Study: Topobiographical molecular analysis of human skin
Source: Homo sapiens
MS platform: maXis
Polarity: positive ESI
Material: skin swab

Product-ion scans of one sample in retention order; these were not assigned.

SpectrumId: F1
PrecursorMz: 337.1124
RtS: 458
mz_values: [145.1213,153.1227,167.0887,193.2285,240.2475,257.2440,275.2500,292.2119,303.2508,303.3097,306.7368,313.2033,320.1395,331.2093,332.2071,335.2197]
intensity_values: [53,64,56,72,61,36,83,61,58,100,61,61,58,47,56,47]

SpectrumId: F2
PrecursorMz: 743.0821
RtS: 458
mz_values: [115.0784,115.1131,117.0933,173.1535,231.1947,232.1974,233.1754,243.1809,269.7186,272.7075,289.2419,298.7409,327.7564,356.7881,359.0246,359.2620,360.2561,360.2915,394.8007,405.3183,414.8179,452.8609,559.9289,734.5402,735.0331,735.0683,741.4406,741.5200]
intensity_values: [20,86,63,100,92,20,40,34,56,20,49,30,61,37,21,28,21,23,35,30,26,27,30,29,21,34,26,23]

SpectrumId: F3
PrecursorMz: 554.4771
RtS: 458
mz_values: [111.1236,133.0884,134.0968,141.1681,142.1217,143.0677,177.1120,212.2465,221.1391,265.1604,299.2927,301.2136,309.1931,309.2770,327.2040,331.2072,343.3149,371.1003,373.1291,398.2552,405.8373,437.2110,460.3380,485.2682,525.2969,536.5016,537.4363,538.4358]
intensity_values: [7,16,7,7,7,7,27,7,8,8,18,12,10,8,24,8,12,10,10,8,7,9,7,10,8,7,100,50]

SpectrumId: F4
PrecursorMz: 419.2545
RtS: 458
mz_values: [101.0495,103.0377,106.0728,161.1293,173.1517,177.1109,195.1219,271.1998,271.2671,285.2684,313.2040,319.2794,320.3104,321.2576,329.2910,339.2849,339.3330,340.2896,340.3445,341.2894,349.2153,381.3415,396.3016,400.3210,405.3467,417.1874,417.2227,417.3275]
intensity_values: [5,5,5,6,5,5,5,5,5,5,4,5,6,5,5,100,5,19,5,11,6,4,6,5,5,3,5,4]

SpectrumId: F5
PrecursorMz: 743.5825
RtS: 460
mz_values: [115.1091,117.0911,173.1533,174.1551,175.1282,231.1954,233.1720,234.1697,269.7197,270.2235,289.2370,298.7369,309.2832,327.7593,328.2627,330.2395,349.2541,356.7792,357.7715,365.7839,414.8320,422.3513,423.8249,424.3353,485.3457,599.4627,740.5507,741.5576]
intensity_values: [13,25,100,19,16,38,12,14,16,19,17,13,18,14,18,29,11,32,11,13,10,13,13,9,11,9,23,13]

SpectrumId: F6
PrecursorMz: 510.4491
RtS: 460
mz_values: [111.1152,133.0862,161.0990,173.0963,177.1114,191.1047,206.8046,221.1378,248.8908,265.1589,283.1727,284.1793,299.2950,300.2956,339.2817,343.3235,344.3156,354.2589,379.2719,399.2635,405.3518,441.2192,449.3824,485.8049,493.3246,493.4086,494.4131,495.4224]
intensity_values: [4,21,2,4,6,4,2,4,3,3,18,6,10,3,3,6,2,3,3,2,3,3,3,3,4,100,29,5]

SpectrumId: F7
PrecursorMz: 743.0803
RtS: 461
mz_values: [115.1129,117.0890,173.1530,174.1556,231.1958,232.1946,233.1734,269.7179,289.2380,291.2176,296.9414,298.7415,327.7631,347.2831,349.2583,356.7785,359.2637,369.2680,385.8011,395.3285,405.3168,406.3221,466.3593,472.8604,475.8410,483.3572,734.5684,740.5671]
intensity_values: [48,39,100,20,91,14,26,22,22,28,14,23,24,15,18,43,18,14,25,15,15,15,17,15,19,17,25,14]

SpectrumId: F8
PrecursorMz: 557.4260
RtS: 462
mz_values: [102.0673,111.0754,120.0784,133.0846,142.0932,144.0718,146.0930,177.1116,199.1740,217.1081,223.0616,224.0586,267.2754,276.1596,281.0486,285.0044,300.0654,371.0978,372.1025,373.0970,375.2134,386.2186,411.3106,529.6392,548.8986,549.9013,551.3748,555.1454]
intensity_values: [28,28,28,51,26,29,26,69,30,26,57,26,30,30,40,60,34,47,41,48,28,28,33,29,100,46,41,28]

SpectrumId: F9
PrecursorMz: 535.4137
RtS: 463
mz_values: [124.0838,133.0838,134.0946,151.1488,156.1787,158.0927,160.9704,232.0691,245.1444,249.9554,300.2361,313.3154,357.3467,384.7744,446.3985,466.1706,471.1978,473.1950,474.2063,511.0056,518.8873,526.8832,527.3900,527.8887,528.9259,529.3596,529.8668,530.8618]
intensity_values: [19,20,13,12,13,14,14,14,12,13,13,19,12,12,14,15,14,12,14,15,12,100,66,34,12,25,25,14]

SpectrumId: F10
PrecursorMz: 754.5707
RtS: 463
mz_values: [101.0955,115.1120,116.1150,117.0904,173.1525,174.1569,175.1319,231.1951,233.1775,289.2344,291.2195,298.7381,299.2482,357.7823,371.2333,429.2803,487.3296,601.4327,679.4600,743.0599,744.0535,750.5441,751.5755,751.8690,752.0756,752.5757]
intensity_values: [2,7,4,7,10,4,3,9,7,4,3,4,2,4,2,2,2,3,2,7,3,2,83,2,100,62]

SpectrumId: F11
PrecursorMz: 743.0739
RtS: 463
mz_values: [115.0747,115.1116,117.0908,159.1374,173.1541,174.1550,175.1306,214.1568,231.1942,233.1758,269.7182,270.2210,289.2330,290.2402,298.7398,299.2447,301.2167,327.7636,336.7670,347.2766,356.7827,369.2534,385.8037,386.3080,415.3229,432.2887,472.8680,480.3915]
intensity_values: [13,27,32,11,100,28,11,15,45,29,38,12,17,16,38,13,15,12,13,19,18,19,11,19,16,11,13,11]

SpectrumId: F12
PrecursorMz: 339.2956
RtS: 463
mz_values: [97.9657,128.9894,150.1410,163.0759,189.0152,234.9065,240.1799,245.2254,337.1038]
intensity_values: [13,12,10,13,12,10,11,11,100]

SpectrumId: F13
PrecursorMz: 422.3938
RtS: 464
mz_values: [93.0657,111.9761,113.1320,131.0842,133.0836,147.1161,151.1023,157.1292,169.0451,173.1487,175.1321,177.1083,195.1244,196.1258,215.1674,232.2205,255.2352,280.8511,286.2679,299.2963,300.2946,321.2007,339.2820,381.2065,405.3565,405.4290,406.3615,407.3703]
intensity_values: [5,6,5,5,14,5,5,6,5,5,7,9,67,7,6,5,6,5,5,5,8,5,11,11,100,5,30,8]

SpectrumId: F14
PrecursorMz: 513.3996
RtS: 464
mz_values: [105.0352,147.1209,176.1017,177.0899,177.1100,185.1591,206.1366,231.8087,265.1687,265.2511,298.1640,313.2195,313.2688,339.3074,341.7766,504.8737,505.3760,505.8791,506.3779,507.3498,507.8499,507.9091,508.3540,508.6711,509.0210,509.1959,510.3949,511.3651]
intensity_values: [11,11,11,14,28,11,11,11,11,11,11,11,14,11,11,81,100,32,15,41,16,19,13,11,12,12,16,15]

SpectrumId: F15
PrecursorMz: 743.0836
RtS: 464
mz_values: [115.0703,115.1110,117.0913,173.1528,174.1565,175.1307,231.1949,232.2006,233.1740,234.1774,243.1686,251.1854,269.7181,270.2261,272.1985,289.2353,290.2403,298.7385,301.2185,311.2206,327.7628,328.2620,347.2772,349.2553,356.7793,357.2767,357.7852,482.3831]
intensity_values: [12,42,11,100,11,28,57,11,36,14,14,14,16,14,11,30,11,55,15,11,17,18,31,12,46,20,14,12]

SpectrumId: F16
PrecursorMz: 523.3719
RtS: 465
mz_values: [121.0958,162.9895,174.0890,188.1550,209.9845,212.0925,231.8085,233.1241,283.1780,285.2902,290.9897,309.2721,311.3046,315.2866,321.2147,335.2487,366.1417,404.2126,427.0997,485.3761,521.2133,521.3596]
intensity_values: [35,41,50,37,35,28,41,39,39,35,39,30,35,26,35,39,35,35,35,35,100,78]

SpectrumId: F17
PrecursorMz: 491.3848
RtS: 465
mz_values: [117.0961,118.0932,133.0839,167.1864,177.1135,199.1206,207.1020,227.1854,233.1696,237.1146,243.1536,315.1505,333.2007,362.7259,366.2462,373.2056,391.1886,441.3574,474.3490,477.3741,482.8608,483.3575,483.8577,484.8640,485.3384,485.8388,489.3193,489.3662]
intensity_values: [9,7,13,8,10,6,7,6,9,8,8,7,7,7,6,7,6,11,7,11,100,33,15,7,52,22,7,10]

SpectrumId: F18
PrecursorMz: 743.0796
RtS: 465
mz_values: [115.1112,117.0897,159.1417,173.1524,174.1565,175.1322,231.1941,233.1759,243.1758,250.1972,269.7180,270.2173,289.2339,291.2141,298.7381,299.2361,301.2147,336.7715,347.2738,385.8028,386.3055,405.3210,407.3324,414.8275,424.3349,483.3655,581.4047,598.4647]
intensity_values: [60,31,9,100,13,11,35,29,14,13,33,13,30,22,55,12,15,13,10,15,11,13,10,12,11,11,11,10]

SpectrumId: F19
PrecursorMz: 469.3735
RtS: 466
mz_values: [102.0693,117.0929,124.0806,127.1533,219.1164,240.1181,243.1529,254.1373,276.1562,283.1948,322.7451,340.2008,341.7726,344.7599,348.7272,351.1999,377.2125,427.3052,454.4064,459.2890,460.8463,461.3490,461.8464,463.3251,463.8296,464.3208,466.3204,466.8185]
intensity_values: [8,8,8,8,7,9,7,7,8,9,9,8,7,8,9,9,8,10,8,7,100,37,11,37,16,9,10,9]

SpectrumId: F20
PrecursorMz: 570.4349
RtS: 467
mz_values: [98.1074,102.0653,109.0958,124.0785,133.0835,144.0790,173.0780,177.1083,181.1180,211.1270,212.1712,240.2014,251.0377,295.1899,407.7982,414.2675,420.8326,445.3111,516.3540,539.3883,561.4282,561.9094,562.4135,562.9029,564.3824,564.5585,567.7610,568.4530]
intensity_values: [29,37,32,32,39,29,34,46,32,32,34,30,30,29,30,29,33,37,30,30,38,63,100,47,34,29,30,55]

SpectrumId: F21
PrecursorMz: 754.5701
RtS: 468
mz_values: [115.1116,117.0912,173.1528,174.1560,175.1296,231.1951,233.1743,234.1775,269.7165,289.2332,298.7405,387.2709,743.0545,743.5582,744.0670,746.0463,751.5736,752.0749,752.5772]
intensity_values: [6,6,14,3,3,4,4,2,2,2,4,2,5,7,2,2,91,100,66]

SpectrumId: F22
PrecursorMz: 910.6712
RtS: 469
mz_values: [115.1161,173.1525,200.9681,246.1352,255.1463,267.1877,284.0353,284.0856,290.2408,366.1393,381.2996,414.4334,476.1564,479.2503,485.2560,563.3593,621.3990,660.4783,661.4515,790.2279,839.6249,877.5620,890.6915,905.6923,906.6997,907.7072,908.7051,909.1418]
intensity_values: [23,17,19,23,19,17,17,17,38,14,19,19,17,22,16,18,17,18,18,17,14,22,21,17,100,54,36,21]

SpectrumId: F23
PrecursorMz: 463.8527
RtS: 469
mz_values: [115.1210,119.0892,173.1542,174.1584,185.1302,214.1548,215.1238,231.1928,241.2069,243.1756,244.1647,272.1985,301.7194,330.2366,381.3150,383.3128,384.3131,385.3097,388.2675,452.8530,453.3517,455.3286,455.8279,456.2979]
intensity_values: [9,9,27,11,18,31,8,12,10,21,11,22,14,8,8,100,25,12,9,19,21,77,28,8]

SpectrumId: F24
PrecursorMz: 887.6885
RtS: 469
mz_values: [115.1119,116.1151,117.0912,159.1351,173.1524,174.1567,175.1326,231.1939,232.1598,232.1985,233.1719,234.2030,236.0993,249.2046,250.2232,289.2394,290.2397,291.2100,309.2295,347.2793,348.2838,359.2695,405.3224,426.3030,465.3416,581.4286,600.4411,725.6816]
intensity_values: [19,5,11,14,100,16,12,77,5,15,22,5,5,5,6,22,10,8,6,8,6,6,7,7,7,5,5,5]

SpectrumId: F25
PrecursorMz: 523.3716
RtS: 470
mz_values: [155.0947,177.1116,188.0487,195.1429,213.2207,221.1385,227.1284,243.1429,277.2807,286.8231,289.2592,313.2615,317.6897,384.2360,384.7390,392.7552,397.2256,479.3886,485.3540,503.3087,507.4203,509.3796,517.8781,519.3761,520.3961,520.8452,521.2168,521.3480]
intensity_values: [27,47,27,24,23,83,30,24,24,25,23,23,26,91,23,26,23,25,34,26,36,31,64,25,35,27,100,41]

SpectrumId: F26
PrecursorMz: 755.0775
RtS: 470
mz_values: [115.1111,116.1134,117.0899,173.1530,174.1555,175.1322,231.1935,233.1731,251.1848,270.2184,291.2166,298.7343,328.2582,348.2758,405.3191,485.2476,743.0565,743.5629,745.5437,746.0413,751.5725,752.0744,752.5765,753.0771,753.5062,753.5755]
intensity_values: [8,3,7,14,8,4,2,4,2,2,2,4,2,2,2,3,5,5,3,2,82,100,70,18,2,8]

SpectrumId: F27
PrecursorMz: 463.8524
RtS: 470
mz_values: [115.1116,117.0900,173.1535,174.1570,185.1349,214.1540,231.1940,233.1746,243.1755,269.7194,272.1954,272.6967,289.2373,301.2195,330.2393,347.2756,371.2412,383.3128,384.3137,405.3180,452.8501,453.3528,455.3269,455.8291,456.3299,461.3614,461.8607]
intensity_values: [22,11,24,17,10,16,23,7,35,10,17,6,6,6,6,8,8,100,27,6,35,28,54,56,12,10,8]

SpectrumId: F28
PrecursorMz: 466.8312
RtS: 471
mz_values: [115.1121,117.0904,125.0903,173.1518,185.1331,214.1542,231.1991,243.1764,272.2004,289.2356,301.2195,302.2096,311.2157,383.3145,384.3136,385.3156,427.2988,449.3750,455.0721,455.3265,455.8297,456.3285,456.8315,463.8396,464.2745,464.3433,464.8398,465.2654]
intensity_values: [34,43,14,55,18,55,15,32,30,19,22,13,14,25,53,29,13,14,14,100,67,49,21,53,25,31,32,15]

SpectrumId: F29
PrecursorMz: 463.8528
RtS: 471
mz_values: [115.1109,117.0903,159.1368,173.1535,175.1352,185.1338,214.1544,215.1253,231.1941,233.1728,243.1754,269.7192,272.1941,272.6972,273.1677,301.2186,330.2353,383.3120,384.3152,405.3163,444.3309,452.8495,453.3527,455.3275,455.8289,456.3335,461.3584]
intensity_values: [19,14,6,33,7,13,36,11,13,14,23,8,18,10,10,13,8,100,19,6,6,29,17,77,45,9,6]

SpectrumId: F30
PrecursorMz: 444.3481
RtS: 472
mz_values: [97.0684,109.0646,115.0759,115.1116,117.0914,173.1535,174.1568,175.1309,176.1353,203.1639,204.1485,231.1964,233.1753,234.1787,277.2873,289.2350,291.2155,292.2208,349.2573,350.2488,361.3324,362.3311,407.3050,408.3081,409.3050,425.3676,441.3207,442.3328]
intensity_values: [8,8,11,71,93,98,13,75,9,14,10,14,100,9,10,9,42,18,19,9,56,17,14,9,9,16,8,13]

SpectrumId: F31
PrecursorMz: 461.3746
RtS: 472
mz_values: [115.1122,117.0901,151.0943,173.1525,175.1347,185.1322,214.1551,231.1943,233.1742,241.1979,243.1766,269.7146,272.1971,298.7367,301.2193,330.2329,347.2735,361.3289,362.3345,378.3561,379.3589,383.3120,384.3148,452.8495,453.3486,455.3273,455.8300,456.3295]
intensity_values: [36,26,12,60,10,7,28,27,8,7,32,8,12,12,8,8,9,37,8,8,9,100,8,52,35,88,42,9]

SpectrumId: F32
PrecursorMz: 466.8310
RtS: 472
mz_values: [115.1090,117.0877,173.1527,175.1347,185.1334,214.1547,232.2120,243.1748,272.1918,272.6985,289.2390,301.2145,301.7248,302.2214,330.2397,371.2334,383.3108,384.3147,385.2618,385.3151,445.3060,455.3253,455.8291,456.3319,463.8410,464.3410,464.8419,465.2784]
intensity_values: [21,32,65,18,18,63,14,35,27,24,19,36,24,14,14,35,19,37,15,16,18,100,45,38,69,35,29,20]

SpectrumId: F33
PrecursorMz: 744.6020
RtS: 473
mz_values: [115.1115,117.0901,133.0865,159.1356,173.1532,174.1563,175.1322,176.1371,185.1344,214.1551,231.1956,233.1740,243.1764,265.1636,269.7176,270.2204,272.1949,289.2372,291.2159,298.7379,327.7588,347.2787,357.3372,405.3198,463.3611,727.5543,728.5547,729.5673]
intensity_values: [47,30,11,11,100,17,31,11,29,43,57,50,18,11,23,15,17,19,14,20,12,18,12,14,11,62,26,11]

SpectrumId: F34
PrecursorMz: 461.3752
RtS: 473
mz_values: [115.1105,116.1146,117.0910,173.1525,174.1549,185.1337,214.1546,231.1951,243.1768,269.7173,272.1974,298.7393,301.2205,328.2617,330.2343,361.3316,362.3363,379.3606,383.3130,384.3190,429.2844,442.2900,452.8489,453.3497,455.3295,455.8282,456.3268,456.8339]
intensity_values: [44,9,11,50,9,10,48,12,33,21,13,13,12,9,20,26,18,14,100,15,9,12,46,47,99,37,11,9]

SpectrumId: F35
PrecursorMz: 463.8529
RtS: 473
mz_values: [115.1107,117.0919,173.1527,174.1537,185.1338,203.1071,214.1540,231.1944,243.1764,272.2016,272.6962,289.2350,301.2177,301.7167,347.2746,369.2655,371.2406,383.3120,384.3137,452.8482,453.3518,453.8523,455.3269,455.8284,456.3274,461.3495]
intensity_values: [19,15,51,9,25,7,29,13,23,16,10,10,9,7,8,13,10,55,34,24,16,9,100,63,11,10]

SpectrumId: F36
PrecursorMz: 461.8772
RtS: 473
mz_values: [115.1116,116.1167,117.0915,173.1524,175.1338,203.1073,214.1543,231.1929,233.1741,243.1762,269.7225,272.1993,272.7006,289.2383,301.2158,347.2779,362.3346,383.3126,384.3125,429.2833,447.2966,451.8412,452.8512,453.3502,453.8522,455.3255,455.8289,456.3302]
intensity_values: [35,7,18,54,8,7,21,34,10,24,8,17,10,14,10,8,11,62,7,11,9,8,44,25,9,100,54,7]

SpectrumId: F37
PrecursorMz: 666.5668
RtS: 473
mz_values: [101.0914,115.1121,141.1208,145.1223,146.1262,147.1232,175.1346,185.1401,186.1451,214.1532,217.1804,218.1838,285.8642,289.2366,290.2416,301.2062,301.7259,330.7592,359.2507,383.1303,433.3496,492.6830,505.4038,561.7227,621.4235,649.5250,650.5219,663.4728]
intensity_values: [7,12,6,100,6,6,7,7,8,7,35,6,6,53,9,6,10,6,7,6,7,6,11,7,10,20,8,10]

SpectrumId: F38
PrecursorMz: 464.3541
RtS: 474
mz_values: [115.1119,117.0927,173.1525,174.1494,214.1572,231.1979,233.1745,243.1759,269.7186,272.1982,272.6958,301.2165,311.2153,330.2367,369.2659,371.2400,383.3112,384.3171,429.2875,452.8446,453.3517,453.8591,454.3239,455.3279,455.8269,456.3308,461.3676,462.8286]
intensity_values: [13,7,34,7,21,14,9,31,9,20,9,10,7,10,8,6,32,7,7,8,7,9,10,100,26,28,7,9]

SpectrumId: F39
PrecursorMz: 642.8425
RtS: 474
mz_values: [101.0960,115.1109,117.0891,173.1544,175.1319,231.1910,233.1731,272.1993,350.2563,388.4527,396.9706,427.2992,436.3157,621.4263,636.8165,637.1565,637.4832,637.7374,637.8144,638.4639,638.7953,639.1331,639.5023,640.4532,640.5046,640.6146]
intensity_values: [32,33,59,35,28,30,41,38,27,23,20,22,20,22,63,44,56,20,29,39,48,27,100,32,98,36]

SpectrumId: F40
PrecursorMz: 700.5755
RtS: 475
mz_values: [104.9983,133.0861,139.0781,146.1096,161.1139,214.1505,270.2345,272.2088,291.7292,299.0586,309.1909,311.1921,313.3048,314.3037,336.7737,337.1131,358.3544,414.8256,459.2751,459.3185,465.3632,683.2128,683.5278,684.5337,685.5513,686.5375,688.4976,698.6447]
intensity_values: [18,58,19,19,18,21,22,21,19,20,21,22,32,19,25,30,20,26,35,19,19,20,100,68,19,22,19,21]

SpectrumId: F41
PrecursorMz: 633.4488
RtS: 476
mz_values: [115.0721,115.1128,117.0910,157.1185,166.1262,173.1553,174.1525,175.1330,185.1373,215.1468,231.1967,233.1147,233.1732,269.7182,270.2207,289.2371,290.2200,291.2149,293.2286,298.7388,310.3091,347.2805,349.2641,369.2751,407.2923,408.2996,488.3936,631.4860]
intensity_values: [34,38,73,21,23,100,38,86,23,36,60,24,73,63,23,53,35,63,24,36,48,33,28,23,23,26,21,75]

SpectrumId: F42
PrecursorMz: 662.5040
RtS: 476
mz_values: [146.1120,151.1118,175.1292,186.1232,214.1547,233.1729,240.0470,243.1780,265.1502,270.2246,272.2094,299.2442,303.8913,327.7528,330.2345,359.2643,379.2791,424.4122,424.8096,427.3129,429.2807,501.8863,578.9234,658.5588,659.5269,659.6016,660.5283,660.6072]
intensity_values: [56,60,56,51,53,79,56,58,51,56,79,77,53,53,51,58,58,74,51,56,72,53,58,65,100,67,74,63]

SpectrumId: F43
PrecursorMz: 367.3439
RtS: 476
mz_values: [91.0550,98.9756,105.0717,107.0824,111.1145,144.0907,145.1076,159.1141,161.1284,184.0675,189.1570,223.0567,255.2066,259.2270,283.2413,303.1881,365.1369,365.6570]
intensity_values: [8,7,7,8,7,8,8,12,6,6,7,7,7,7,6,7,100,7]

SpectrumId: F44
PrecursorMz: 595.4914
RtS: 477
mz_values: [111.1172,131.0795,133.0844,167.1709,169.1958,175.0991,177.1106,195.1233,221.1372,225.2574,265.1624,283.1709,284.1825,309.1836,313.3127,314.3110,316.1888,329.3035,357.3342,371.2274,412.3795,471.3624,515.3804,541.2409,551.4512,552.3145,592.5067,593.5104]
intensity_values: [13,15,79,12,16,15,100,22,45,24,32,15,15,20,27,24,13,14,26,34,14,18,17,14,15,14,17,15]

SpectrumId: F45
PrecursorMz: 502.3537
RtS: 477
mz_values: [97.0958,115.1124,133.0854,141.1160,195.1202,237.2247,256.2715,261.7202,265.1656,289.2354,299.3003,300.2943,311.2869,318.3170,354.2411,365.1341,378.7722,405.3559,406.3576,416.3131,422.3872,423.3921,427.3367,436.7681,482.3846,499.3627,500.3611,500.4084]
intensity_values: [5,4,6,5,14,6,5,6,7,6,4,5,5,6,5,10,6,100,25,5,9,6,7,5,4,5,6,4]

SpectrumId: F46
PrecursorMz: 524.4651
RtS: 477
mz_values: [129.0208,133.0856,133.1086,134.0883,175.9538,177.1097,177.1716,178.1150,221.1362,244.2236,273.2563,274.2201,283.1735,284.1779,313.3098,314.3126,357.3344,401.3516,419.3679,443.3111,445.3004,479.3891,506.1045,507.4250,508.4279,510.4328,521.3759,522.2219]
intensity_values: [4,14,4,4,5,13,4,7,4,4,5,4,32,4,9,7,7,5,5,17,7,4,4,100,27,7,6,4]

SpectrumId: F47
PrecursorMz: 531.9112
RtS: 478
mz_values: [215.1595,233.1711,311.2934,359.9894,450.4147,451.4215,529.2750,529.4063,530.2802,530.4096]
intensity_values: [3,2,3,2,3,2,21,100,12,50]

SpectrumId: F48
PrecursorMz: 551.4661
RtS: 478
mz_values: [133.0861,134.0892,173.1564,177.1117,179.1221,195.1197,217.0758,221.1354,225.2570,232.9116,239.1548,265.1660,283.1748,309.1895,313.3100,314.3286,327.2021,328.2077,329.2082,357.3368,419.3717,427.3361,428.3425,463.3997,507.4260,508.4185,529.1312,539.2818]
intensity_values: [70,11,8,100,9,12,8,20,18,8,12,14,11,14,46,9,67,37,11,17,11,28,19,15,15,11,9,8]

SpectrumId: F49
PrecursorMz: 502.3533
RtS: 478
mz_values: [124.9858,133.0903,137.0948,145.1141,146.0881,146.1097,155.1801,158.0725,159.1392,177.0856,195.1210,203.1639,227.1254,233.1881,255.2680,261.2124,281.2176,291.2169,322.8380,357.0082,376.2577,405.3553,406.3593,422.3787,423.3921,469.0851,483.3854,499.3771]
intensity_values: [3,3,3,3,3,3,3,3,3,3,32,4,3,3,3,4,3,3,3,3,3,100,27,7,6,3,3,9]

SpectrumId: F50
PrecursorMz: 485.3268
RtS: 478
mz_values: [133.0855,168.9338,175.1346,177.1125,178.1151,195.0901,195.1212,196.0771,196.1257,199.1430,271.2128,304.8211,335.9354,337.2704,343.3107,405.3580,406.3587,407.3667,465.3779,467.8243,481.2629,483.3544,483.3879,485.3277]
intensity_values: [18,7,9,17,8,8,42,8,7,9,7,6,6,6,7,100,28,4,6,7,8,8,9,11]

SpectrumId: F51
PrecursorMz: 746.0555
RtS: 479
mz_values: [115.1122,116.1138,117.0901,173.1530,175.1325,184.0751,231.1945,233.1740,243.1778,269.7165,270.2204,272.1969,289.2358,291.2152,298.7412,299.2411,301.2154,327.7607,328.2621,330.7393,347.2798,356.7815,385.7989,405.3257,429.2809,743.0598,743.5617,744.0606]
intensity_values: [26,8,19,61,12,9,27,28,9,12,9,11,16,13,14,10,8,18,12,8,9,8,9,11,10,85,100,48]
